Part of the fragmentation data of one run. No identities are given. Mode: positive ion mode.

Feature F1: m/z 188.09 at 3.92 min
strong (>30%): 170.022
medium (5-30%): 126.012 141.976 146.012 152.080 156.066 160.091 170.989
weak (<5%): 59.900 83.068 87.936 97.960 102.036 109.889 111.973 113.998 114.951 117.154 127.076 127.948 132.089 144.031 145.042 147.164 157.028 165.126 173.129 179.146

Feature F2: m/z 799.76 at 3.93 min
strong (>30%): 781.180 782.083
medium (5-30%): 342.336 351.858 361.922 397.077 400.319 439.185 441.264 478.050 484.069 499.323 595.269 625.448 666.255 678.403 683.171 691.590 692.877 710.257 718.369 719.359 735.381 737.348 745.037 746.993 755.072 763.335

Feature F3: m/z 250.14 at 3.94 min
strong (>30%): 201.087 232.108
medium (5-30%): 169.018 189.060 233.036
weak (<5%): 164.033 176.135 187.998 190.135 191.024 192.088 203.178 204.095 206.125 214.129 215.183 218.230 222.180 230.093 231.067 241.068

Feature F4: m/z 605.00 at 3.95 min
strong (>30%): 585.996 587.013
medium (5-30%): 405.279 507.283 515.110 516.071 533.163 542.127 543.293 550.563 551.159 560.101 561.186 568.173 568.892 569.832 588.349 596.184
weak (<5%): 443.131 450.460 451.844 455.099 456.160 524.279 527.164 544.237 565.165 573.377

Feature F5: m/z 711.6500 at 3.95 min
strong (>30%): 693.050 694.106
medium (5-30%): 381.284 409.398 421.056 463.117 566.183 566.833 582.380 604.079 608.237 609.636 622.431 624.667 632.032 635.202 649.153 650.096 657.031 666.221 667.288 668.183 671.967 675.220 684.958 688.748 692.427 702.065

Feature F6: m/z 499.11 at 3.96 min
strong (>30%): 481.064
medium (5-30%): 437.233 453.124 455.219 463.020 480.142 482.015
weak (<5%): 320.967 326.150 340.324 365.214 411.131 418.870 421.171 427.188 428.243 435.239 438.079 440.142 445.141 452.107 454.067 456.187 463.928 466.055 470.892 476.496 489.697

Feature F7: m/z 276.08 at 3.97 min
strong (>30%): 258.051
medium (5-30%): 202.120 216.055 230.051 231.184 232.064 240.101 248.046 257.265 258.984
weak (<5%): 191.065 192.108 196.072 203.126 204.136 205.192 212.219 212.936 214.168 215.013 217.089 218.239 229.122 234.249 243.978 247.249 255.997 267.136

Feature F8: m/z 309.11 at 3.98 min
strong (>30%): 291.108
medium (5-30%): 247.063 248.100 249.049 262.213 263.054 264.093 265.112 273.022 279.178 290.128 292.129 309.113
weak (<5%): 180.135 218.959 220.142 221.064 222.148 235.182 244.268 245.086 246.067 250.278 266.102 267.121 272.088 280.143 281.248

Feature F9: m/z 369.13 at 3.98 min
strong (>30%): 350.103 351.029
medium (5-30%): 307.047 308.088 322.111 322.989 324.158 325.047 332.971 352.017
weak (<5%): 194.125 242.124 280.192 281.255 289.157 295.060 297.109 303.967 305.103 306.047 309.057 310.175 326.119 327.015 332.106 333.950 340.265 341.060

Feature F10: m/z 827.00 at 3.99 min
strong (>30%): 364.106 780.163 808.231 809.071
medium (5-30%): 301.182 305.081 313.151 349.302 353.965 398.095 523.666 530.165 578.415 590.968 623.332 678.754 680.067 732.222 745.112 764.176 766.398 781.643 782.262 783.400 791.064 795.834 805.319 805.865

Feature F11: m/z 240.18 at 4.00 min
strong (>30%): 195.056 222.025
medium (5-30%): 193.990 222.986
weak (<5%): 153.969 166.000 178.039 180.094 182.029 196.025 198.063 204.143 205.098 208.041 212.077

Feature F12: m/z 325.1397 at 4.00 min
strong (>30%): 268.156 269.126 307.059
medium (5-30%): 263.032 279.150 281.068 289.075 308.111
weak (<5%): 193.131 212.087 213.108 223.136 224.210 235.251 238.080 244.126 245.117 248.219 251.162 261.147 264.213 265.158 265.967 271.100 280.127 290.134 297.146 306.142

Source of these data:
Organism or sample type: Spheciospongia vesparium
Acquired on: 7T LTQ FT Ultra, Thermo Fisher Scientific
Study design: Dissolved organic matter in reef seawater was profiled to test how sponge metabolism changes its composition. Seawater entering (inhalant) and exiting (exhalent) two Caribbean sponge species was compared with off reef seawater.
This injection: material: seawater dissolved organic matter extract; method: reverse phase LC, positive ESI, FT-ICR; treatment: inhalant reef water; setting: near-shore hard bottom reef
Study: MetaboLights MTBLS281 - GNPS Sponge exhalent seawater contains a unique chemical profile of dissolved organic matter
